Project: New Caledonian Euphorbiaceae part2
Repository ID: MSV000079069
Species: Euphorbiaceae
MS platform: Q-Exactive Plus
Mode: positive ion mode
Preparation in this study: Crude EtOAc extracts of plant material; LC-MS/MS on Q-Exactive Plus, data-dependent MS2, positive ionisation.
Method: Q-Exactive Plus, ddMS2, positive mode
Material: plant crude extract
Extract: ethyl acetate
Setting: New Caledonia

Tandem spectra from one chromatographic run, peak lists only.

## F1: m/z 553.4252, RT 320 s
67.0549 63
69.0705 50
81.0704 98
93.0704 50
95.0860 100
107.0858 59
109.1015 58
119.0858 66
121.1015 50
131.0856 51
133.1012 63
145.1013 65
147.1169 46
157.1011 58
159.1168 64
171.1170 62
185.1327 57
199.1481 48

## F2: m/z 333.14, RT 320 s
131.0003 29
140.9846 25
143.0003 21
155.0002 23
167.0003 20
169.0158 29
170.9950 24
174.9901 75
177.0209 33
181.0157 22
183.0316 19
185.0108 52
189.0058 92
191.0365 19
199.0264 25
201.0053 21
203.0210 32
315.1630 100

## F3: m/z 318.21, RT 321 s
70.0659 72
88.0761 100
93.0702 68
121.1012 72
299.1883 92
301.1730 99

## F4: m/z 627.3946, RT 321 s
189.0058 3
315.1631 96
316.1664 10
333.1737 100
334.1769 10
351.1842 16
356.1897 3

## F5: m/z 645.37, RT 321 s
170.9953 31
174.9901 57
177.0209 20
185.0108 66
189.0058 100
191.0363 21
197.0108 22
199.0263 44
201.0059 21
203.0210 44
205.0523 25
211.0265 27
215.0208 24
225.0424 18
237.0416 23
263.0575 25
277.0734 23
333.1360 79

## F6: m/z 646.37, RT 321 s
63.8870 44
170.9956 26
174.9901 66
177.0208 24
185.0109 71
189.0059 100
191.0001 25
191.0369 23
199.0263 54
201.0058 23
203.0214 48
211.0261 26
215.0207 24
237.0423 23
263.0581 24
277.0737 25
333.1377 58
334.1402 24

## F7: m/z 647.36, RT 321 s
172.9906 26
174.9902 37
176.9857 68
185.0112 45
187.0064 63
189.0060 71
191.0006 100
201.0218 50
205.0165 39
207.0476 25
213.0212 25
215.0378 23
217.0165 24
227.0381 23
239.0381 23
251.0369 26
265.0529 24
335.1315 78

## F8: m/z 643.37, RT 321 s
67.0550 3
95.0860 3
243.0686 4
271.1002 2
281.0982 7
283.1146 5
327.1046 3
328.1230 5
329.1201 63
330.1398 32
331.1360 100
332.1388 10
348.1499 3
349.1468 3

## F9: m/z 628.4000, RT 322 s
189.0058 2
241.1116 2
315.1632 97
316.1665 27
333.1739 100
334.1772 26
335.1788 3
351.1844 16
352.1881 4
356.1904 2

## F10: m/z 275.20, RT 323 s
55.0550 18
67.0549 19
69.0705 25
79.0548 20
81.0705 26
91.0547 48
93.0704 25
95.0859 27
105.0702 76
107.0859 26
109.1014 19
119.0857 69
131.0855 22
133.1013 100
145.1011 25
147.1168 58
159.1165 22
275.2004 68

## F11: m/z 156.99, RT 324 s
74.9381 31
78.9976 10
92.9486 10
97.0081 17
102.0917 2
106.9923 55
115.9644 100
125.0027 56
133.9748 16

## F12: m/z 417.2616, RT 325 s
95.0859 3
98.0966 7
107.0860 3
109.1015 2
121.1012 3
133.1014 3
145.1012 2
177.0889 2
217.1197 100
218.1233 4
317.1742 2
367.2233 10
383.2549 19
384.2604 3
385.2350 7

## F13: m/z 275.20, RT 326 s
55.0549 20
67.0548 25
69.0705 21
79.0547 19
81.0703 36
91.0546 47
93.0703 26
95.0859 33
105.0701 84
107.0857 26
119.0856 83
131.0856 22
133.1012 98
145.1010 36
147.1167 83
159.1166 27
161.1324 24
275.2002 100

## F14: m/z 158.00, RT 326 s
55.9351 10
74.9381 19
76.9335 12
78.9975 18
92.9485 6
94.9438 3
97.0079 31
102.0917 6
106.9922 96
115.9643 52
117.9597 37
125.0026 100
128.9508 13
130.0080 3
133.9746 9
135.9454 7
135.9700 7
146.9612 3

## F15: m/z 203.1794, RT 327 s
81.0704 26
84.9602 59
91.0548 12
93.0702 14
95.0859 87
105.0701 30
107.0858 79
109.1014 46
119.0857 26
121.1012 22
133.1011 37
147.1167 72
161.1326 17
162.9739 16
175.1482 13
180.9840 14
185.1325 11
203.1794 100

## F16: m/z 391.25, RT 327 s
57.0706 13
71.0861 12
149.0233 100
150.0264 4
391.2453 21

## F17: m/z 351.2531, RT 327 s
67.0549 47
69.0705 26
71.0862 100
79.0548 48
81.0704 54
91.0547 25
93.0703 74
95.0859 48
99.0808 57
105.0702 28
107.0859 52
109.1016 25
121.1012 35
133.1015 25
135.1169 34
151.1116 44
161.1323 26
179.1430 58

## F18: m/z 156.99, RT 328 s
74.9381 30
78.9975 9
92.9485 9
97.0079 16
106.9922 51
115.9642 100
125.0026 53
133.9746 16

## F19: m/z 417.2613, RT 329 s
80.0236 9
81.0702 3
95.0859 4
98.0966 5
105.0332 3
114.0916 2
114.9324 3
121.1013 3
124.1052 2
147.0782 3
182.1544 3
215.1398 4
217.1196 100
218.1232 5
229.1191 5
329.2079 5
383.2539 16

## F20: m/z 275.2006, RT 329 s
55.0549 19
67.0548 35
69.0705 28
79.0547 54
81.0704 52
91.0546 33
93.0702 100
95.0859 37
105.0702 47
107.0857 66
109.1014 18
119.0857 47
121.1012 63
133.1012 55
135.1168 63
147.1166 32
149.1324 23
275.2007 27

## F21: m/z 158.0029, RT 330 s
55.9351 9
74.9380 18
76.9335 11
78.9975 17
92.9485 5
94.9439 3
97.0079 32
102.0916 5
106.9922 96
115.9642 48
116.9608 3
117.9596 37
125.0025 100
128.9507 13
133.9745 9
135.9454 6
135.9699 7
146.9612 4

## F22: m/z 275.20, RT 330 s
55.0549 22
67.0549 33
69.0704 22
81.0703 41
91.0546 44
93.0701 30
95.0859 32
105.0701 85
107.0857 33
109.1016 18
119.0856 67
121.1014 22
131.0857 28
133.1011 100
145.1011 29
147.1167 59
159.1170 21
275.2003 70

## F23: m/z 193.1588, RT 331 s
69.0705 31
71.0497 28
81.0704 27
85.0653 17
93.0703 41
95.0495 31
95.0859 33
105.0702 19
107.0858 50
109.0651 99
109.1014 32
119.0857 47
123.1169 32
133.1012 47
135.1168 89
137.0961 27
175.1481 77
193.1586 100

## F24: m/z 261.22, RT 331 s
81.0703 58
93.0703 68
95.0859 81
105.0702 38
107.0858 87
109.1014 50
119.0856 48
121.1013 100
133.1013 47
135.1168 71
145.1011 37
147.1166 54
149.1327 36
173.1324 44
175.1482 80
187.1482 47
203.1793 67
243.2105 67

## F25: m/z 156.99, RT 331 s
74.9381 29
78.9975 8
92.9485 10
97.0080 15
102.0915 2
106.9922 46
115.9643 100
125.0026 48
133.9746 17

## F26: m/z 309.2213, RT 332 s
69.0705 30
79.0546 24
81.0704 88
93.0701 44
95.0493 33
95.0860 56
105.0702 47
107.0858 42
109.0648 63
109.1015 25
119.0855 55
121.1014 100
131.0856 29
133.1013 34
145.1011 55
157.1012 31
159.1169 39
309.2217 30

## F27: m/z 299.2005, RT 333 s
55.0550 10
57.0706 10
83.0859 13
95.0859 12
109.1014 10
147.0802 14
173.0960 99
185.0959 18
187.1117 54
197.0965 15
199.1118 42
201.1274 34
211.1116 55
213.1273 100
214.1312 10
215.1428 11
225.1269 29
281.1896 21

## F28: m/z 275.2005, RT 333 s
55.0549 29
67.0548 40
79.0547 48
81.0704 44
91.0546 47
93.0703 39
95.0859 37
105.0702 71
107.0858 56
109.1014 35
119.0857 84
121.1014 26
133.1012 100
145.1011 36
147.1168 66
149.0960 83
159.1168 32
275.2004 87

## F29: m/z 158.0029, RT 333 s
55.9351 9
74.9381 18
76.9335 12
78.9975 17
92.9485 5
94.9439 3
97.0080 31
102.0917 6
106.9922 95
115.9643 47
116.9607 3
117.9597 35
125.0026 100
128.9508 13
133.9747 8
135.9454 6
135.9701 6
146.9612 4

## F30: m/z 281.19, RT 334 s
67.0549 37
69.0705 48
81.0704 55
83.0860 40
95.0860 81
97.1018 29
107.0856 25
109.1014 71
121.1012 21
173.0962 65
185.0959 26
187.1116 41
197.0961 37
211.1116 100
225.1274 73
239.1427 38
252.1500 24
281.1898 90

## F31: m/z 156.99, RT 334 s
74.9380 29
78.9975 8
92.9484 9
97.0079 15
106.9922 44
115.9642 100
125.0026 46
133.9746 18

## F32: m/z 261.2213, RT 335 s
69.0704 45
81.0703 69
93.0702 87
95.0858 84
107.0858 82
109.1012 49
119.0856 49
121.1013 100
133.1010 46
135.1169 87
145.1010 44
147.1167 47
149.1324 47
161.1321 43
187.1479 43
203.1792 58
243.2105 62
261.2204 52

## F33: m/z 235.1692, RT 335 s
57.0705 36
58.0737 1
81.0704 2
93.0703 2
95.0858 2
107.0859 2
119.0855 2
121.1012 2
123.0441 2
133.1011 1
147.1165 1
159.1169 2
179.1065 44
180.1096 4
219.1376 2
235.1689 100

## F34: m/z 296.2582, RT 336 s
57.0705 100
67.0548 28
69.0704 11
79.0546 8
81.0703 25
83.0860 9
93.0702 11
95.0858 24
107.0856 11
109.1015 26
119.0854 11
121.1012 10
127.1118 51
135.1166 21
137.0959 7
169.1221 27
218.8679 6
279.2328 7

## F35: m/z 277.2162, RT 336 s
55.0550 16
67.0548 31
69.0705 22
79.0547 48
81.0704 47
93.0703 100
95.0859 46
105.0702 18
107.0858 80
109.1015 25
119.0858 20
121.1013 83
133.1012 21
135.1168 72
147.1168 19
149.1324 40
161.1323 14
277.2165 19

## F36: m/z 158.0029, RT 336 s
55.9351 10
74.9381 22
76.9335 14
78.9975 18
92.9485 7
94.9440 4
97.0080 32
102.0917 7
106.9922 99
115.9643 61
116.9607 3
117.9597 44
125.0026 100
128.9508 12
133.9746 10
135.9454 6
135.9700 8
146.9613 3

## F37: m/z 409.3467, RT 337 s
81.0704 41
95.0860 100
105.0702 29
107.0859 59
109.1015 50
119.0856 33
121.1013 51
135.1169 35
147.1168 34
149.1326 44
159.1169 28
161.1324 27
163.1482 28
175.1482 30
177.1638 31
187.1479 38
189.1637 27
203.1793 27

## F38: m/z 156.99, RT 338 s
74.9381 30
78.9975 8
92.9485 9
97.0080 14
102.0917 2
106.9922 44
115.9643 100
125.0026 43
133.9746 17

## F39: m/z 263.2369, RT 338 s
57.0706 19
67.0549 61
69.0705 23
81.0704 99
83.0860 19
93.0704 27
95.0859 100
107.0858 26
109.1014 61
119.0857 17
121.1013 28
123.1171 28
133.1013 23
135.1169 19
149.1321 16
161.1322 15
245.2264 21
263.2364 24

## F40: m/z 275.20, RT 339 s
55.0549 19
67.0549 25
69.0705 18
81.0704 35
91.0547 34
93.0702 25
95.0859 33
105.0702 75
107.0858 28
119.0857 67
121.1014 20
131.0856 28
133.1013 100
145.1012 23
147.1168 49
149.1324 19
159.1170 21
275.2005 58

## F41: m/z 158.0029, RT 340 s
55.9351 8
74.9381 22
76.9335 14
78.9975 17
92.9485 7
94.9439 4
97.0080 31
102.0917 6
106.9922 95
115.9643 62
116.9606 3
117.9597 46
125.0026 100
128.9508 12
133.9746 11
135.9454 5
135.9700 8
146.9612 3

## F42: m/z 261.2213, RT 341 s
67.0549 38
79.0548 41
81.0704 63
93.0703 94
95.0859 59
107.0858 75
109.1014 36
121.1013 80
131.0856 49
133.1014 36
135.1169 60
145.1011 47
147.1169 42
159.1168 37
161.1324 44
173.1327 42
243.2107 100
261.2210 54

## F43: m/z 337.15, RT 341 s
132.9954 28
144.9957 21
156.9960 28
159.0112 38
167.0164 23
168.9955 22
171.0112 60
172.9901 21
176.9855 77
179.0161 28
181.0317 22
185.0264 37
187.0059 43
191.0010 100
193.0320 27
203.0012 21
205.0166 28
217.0160 22

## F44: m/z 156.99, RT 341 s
74.9381 29
78.9976 8
92.9486 9
97.0080 13
102.0918 2
106.9923 39
115.9644 100
125.0027 42
133.9747 16

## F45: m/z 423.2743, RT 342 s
67.0549 65
69.0341 40
69.0705 33
79.0548 47
81.0341 39
81.0704 98
93.0702 71
95.0859 100
105.0701 44
107.0858 52
109.1015 60
119.0857 55
121.1014 72
131.0855 41
133.1012 40
135.1169 43
145.1013 36
159.1167 38

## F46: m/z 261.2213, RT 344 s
67.0549 49
79.0547 48
81.0704 74
93.0703 100
95.0859 72
107.0858 85
109.1015 37
121.1014 92
131.0856 29
133.1012 31
135.1168 71
145.1012 40
147.1167 35
149.1325 55
163.1481 51
173.1325 32
243.2107 62
261.2213 67

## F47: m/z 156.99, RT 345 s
74.9381 30
78.9975 7
92.9485 10
97.0079 13
102.0917 2
106.9922 40
115.9643 100
125.0026 41
133.9746 17

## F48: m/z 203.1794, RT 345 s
69.0705 14
81.0704 29
84.9602 48
91.0547 12
93.0703 14
95.0859 55
105.0702 49
107.0858 34
109.1014 45
119.0856 40
121.1013 22
133.1012 48
147.1168 98
161.1325 29
162.9735 13
175.1481 15
180.9841 9
203.1794 100

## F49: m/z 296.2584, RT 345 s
55.0186 22
55.0549 29
57.0706 66
67.0549 71
69.0705 100
71.0861 33
79.0548 30
81.0704 89
83.0860 58
93.0702 64
95.0859 91
97.1016 24
107.0859 59
109.1014 62
121.1013 60
123.1169 23
135.1168 58
153.1274 98

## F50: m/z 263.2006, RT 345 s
67.0549 8
71.0497 6
81.0704 17
93.0704 12
95.0859 93
96.0893 6
105.0703 7
107.0858 26
109.0651 6
109.1014 9
121.1014 24
123.0806 100
125.0962 10
133.1013 8
137.0961 24
151.1117 8
187.1482 14
227.1788 6

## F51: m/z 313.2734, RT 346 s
55.0550 11
57.0342 31
57.0706 100
67.0548 19
69.0704 18
71.0861 70
81.0703 25
83.0859 24
85.1016 40
89.0599 7
93.0702 6
95.0858 38
97.1015 9
103.0753 4
109.1014 14
123.1169 6
218.8687 10
313.2735 10

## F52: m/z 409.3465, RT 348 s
81.0704 29
93.0702 22
95.0859 76
107.0858 57
109.1014 40
119.0857 21
121.1013 55
133.1012 31
135.1167 27
147.1168 27
149.1324 62
163.1479 41
175.1480 37
177.1637 78
187.1478 27
189.1636 32
203.1793 100
205.1586 59

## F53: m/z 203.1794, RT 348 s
69.0704 15
81.0703 26
84.9602 18
91.0546 14
93.0702 12
95.0859 50
105.0701 70
107.0857 28
109.1014 47
119.0856 45
121.1013 24
123.1169 10
133.1012 72
147.1167 99
148.1199 9
161.1324 39
175.1480 19
203.1793 100

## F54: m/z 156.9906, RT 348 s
74.9380 31
78.9975 6
92.9484 9
97.0079 10
106.9922 34
115.9642 100
125.0025 36
133.9746 16

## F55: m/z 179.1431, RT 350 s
55.0549 22
67.0548 85
69.0705 20
79.0548 57
81.0704 100
83.0496 37
83.0860 22
91.0546 44
93.0703 45
95.0859 93
97.0652 42
105.0701 33
109.1015 17
119.0857 44
133.1013 35
155.9747 27
161.1325 28
179.1429 81

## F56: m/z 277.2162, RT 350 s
55.0550 16
67.0548 33
69.0705 20
71.0861 38
79.0548 53
81.0704 52
83.0859 16
91.0546 16
93.0703 100
95.0859 36
99.0808 17
105.0701 18
107.0858 69
119.0857 16
121.1013 64
135.1169 81
149.1324 22
277.2158 26

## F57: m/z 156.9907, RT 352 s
74.9380 31
78.9975 6
92.9485 10
97.0079 11
102.0916 2
106.9922 33
115.9643 100
125.0026 33
133.9746 17

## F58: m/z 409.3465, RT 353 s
81.0703 22
93.0702 17
95.0859 75
107.0858 100
109.1014 49
119.0857 19
121.1013 43
133.1012 23
135.1168 27
147.1167 19
149.1324 30
163.1480 18
175.1481 30
177.1637 71
187.1480 26
189.1637 19
203.1793 31
205.1586 77

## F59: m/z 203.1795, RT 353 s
69.0704 8
81.0704 24
84.9602 31
93.0702 10
95.0859 56
105.0702 34
107.0859 28
109.1015 36
119.0857 38
121.1014 22
133.1012 65
147.1168 69
161.0956 7
161.1326 26
162.9736 8
175.1483 9
180.9839 6
203.1794 100

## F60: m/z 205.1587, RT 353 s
64.0182 34
69.0705 36
93.0703 38
95.0859 67
107.0858 96
109.1015 39
113.9639 42
119.0857 48
121.1014 100
133.1013 37
135.1170 41
145.1011 78
149.1325 41
163.1117 80
175.1480 88
177.1637 37
187.1479 61
205.1588 72
